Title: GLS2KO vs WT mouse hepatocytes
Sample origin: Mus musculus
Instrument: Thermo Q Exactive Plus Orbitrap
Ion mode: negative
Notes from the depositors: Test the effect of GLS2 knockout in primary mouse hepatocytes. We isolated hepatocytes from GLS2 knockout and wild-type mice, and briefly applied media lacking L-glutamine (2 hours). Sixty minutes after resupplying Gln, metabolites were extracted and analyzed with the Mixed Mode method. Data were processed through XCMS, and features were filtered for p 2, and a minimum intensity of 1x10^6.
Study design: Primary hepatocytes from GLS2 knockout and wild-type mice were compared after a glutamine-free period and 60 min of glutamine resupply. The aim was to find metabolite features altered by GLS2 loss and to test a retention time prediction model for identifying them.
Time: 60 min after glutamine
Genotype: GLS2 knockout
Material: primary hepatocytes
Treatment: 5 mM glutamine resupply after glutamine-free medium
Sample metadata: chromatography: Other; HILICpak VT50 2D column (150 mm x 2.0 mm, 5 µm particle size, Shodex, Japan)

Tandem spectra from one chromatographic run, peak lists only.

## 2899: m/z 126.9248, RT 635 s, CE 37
++++ [> 60 %]: [126.9051]
+ [≤ 5 %]: [127.0495]

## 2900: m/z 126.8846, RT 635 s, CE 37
++++ [> 60 %]: [126.9051]
+ [≤ 5 %]: [127.0514]

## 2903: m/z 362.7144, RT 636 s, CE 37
++++ [> 60 %]: [126.9051 362.7144]
++ [5–25 %]: [71.9511 77.8481]
+ [≤ 5 %]: [60.7612 71.1767 84.6047 103.3807 147.7177 152.7547]

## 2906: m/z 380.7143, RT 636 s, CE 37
++++ [> 60 %]: [126.9050]
++ [5–25 %]: [380.7146]

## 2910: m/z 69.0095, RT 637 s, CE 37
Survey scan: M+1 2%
++++ [> 60 %]: [69.0094]
+ [≤ 5 %]: [50.2851 51.0067 52.4437 54.0909]

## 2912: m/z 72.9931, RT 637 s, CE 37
++++ [> 60 %]: [72.9932]
+++ [25–60 %]: [60.9580 61.5526 63.5395 66.3991]

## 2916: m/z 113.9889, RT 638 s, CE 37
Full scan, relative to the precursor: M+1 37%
++++ [> 60 %]: [58.2503 58.6858 59.7389 77.8071 109.4718]

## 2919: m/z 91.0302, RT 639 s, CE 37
++++ [> 60 %]: [91.0301]
++ [5–25 %]: [51.2894 52.9629 72.5512]

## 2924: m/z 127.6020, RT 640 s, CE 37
++++ [> 60 %]: [58.9730 70.1266 70.7672 92.5531 101.5105]

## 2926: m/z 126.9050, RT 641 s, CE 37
++++ [> 60 %]: [126.9050]

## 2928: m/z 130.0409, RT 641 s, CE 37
++++ [> 60 %]: [130.0412]
++ [5–25 %]: [61.8481 63.7069 70.1437 77.6039 83.4125 85.5090 88.0401 92.1511 113.0940]

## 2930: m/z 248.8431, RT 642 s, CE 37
++++ [> 60 %]: [98.9491]
++ [5–25 %]: [126.9051 248.8434]

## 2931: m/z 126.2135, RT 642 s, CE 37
++++ [> 60 %]: [126.2173]
+++ [25–60 %]: [50.2027 102.8831]

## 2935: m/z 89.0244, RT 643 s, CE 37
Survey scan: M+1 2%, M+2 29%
++++ [> 60 %]: [89.0244]
++ [5–25 %]: [61.0584 65.8676 72.4845]

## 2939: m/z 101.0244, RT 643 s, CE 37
++++ [> 60 %]: [84.9511]

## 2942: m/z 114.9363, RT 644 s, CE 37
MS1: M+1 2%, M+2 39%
++++ [> 60 %]: [114.9363]
+ [≤ 5 %]: [65.4373 72.3537 73.0408 76.1099 97.2066 109.5696]

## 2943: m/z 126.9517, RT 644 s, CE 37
++++ [> 60 %]: [126.9051]
+ [≤ 5 %]: [127.0488]

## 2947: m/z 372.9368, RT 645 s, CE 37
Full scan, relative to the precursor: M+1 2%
++++ [> 60 %]: [126.9052]

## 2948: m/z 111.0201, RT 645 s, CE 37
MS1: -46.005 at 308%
++++ [> 60 %]: [111.0202]
+++ [25–60 %]: [64.0191 69.4726]
++ [5–25 %]: [77.8327 83.8967 88.2570 100.6871]

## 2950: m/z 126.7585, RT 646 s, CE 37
++++ [> 60 %]: [126.9051]
+ [≤ 5 %]: [127.0484]

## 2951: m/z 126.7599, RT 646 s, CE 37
++++ [> 60 %]: [126.9049]
+ [≤ 5 %]: [127.0490]

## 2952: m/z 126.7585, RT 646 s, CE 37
++++ [> 60 %]: [126.9050]
+ [≤ 5 %]: [127.0496]

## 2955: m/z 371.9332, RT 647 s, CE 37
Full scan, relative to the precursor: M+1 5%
++++ [> 60 %]: [126.9049]

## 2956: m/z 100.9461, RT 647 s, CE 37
++++ [> 60 %]: [100.9461]
+ [≤ 5 %]: [57.0343 84.9512]

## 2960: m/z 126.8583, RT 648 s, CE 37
++++ [> 60 %]: [126.9050]
+ [≤ 5 %]: [127.0494]

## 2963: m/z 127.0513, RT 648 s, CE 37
++++ [> 60 %]: [126.9051]
+ [≤ 5 %]: [127.0495]

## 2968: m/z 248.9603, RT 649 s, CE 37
++++ [> 60 %]: [98.9491]
++ [5–25 %]: [126.9052]

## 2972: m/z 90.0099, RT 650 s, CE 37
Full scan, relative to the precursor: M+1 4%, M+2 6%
++++ [> 60 %]: [90.0097]
++ [5–25 %]: [53.0632 53.9921 59.0833 63.0682 74.0091 82.1071 83.9317 87.0668]

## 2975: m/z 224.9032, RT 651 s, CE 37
++++ [> 60 %]: [126.9051]

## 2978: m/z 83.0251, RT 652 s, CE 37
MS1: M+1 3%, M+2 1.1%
++++ [> 60 %]: [83.0251]
++ [5–25 %]: [72.1825]
+ [≤ 5 %]: [53.3071 58.9156]
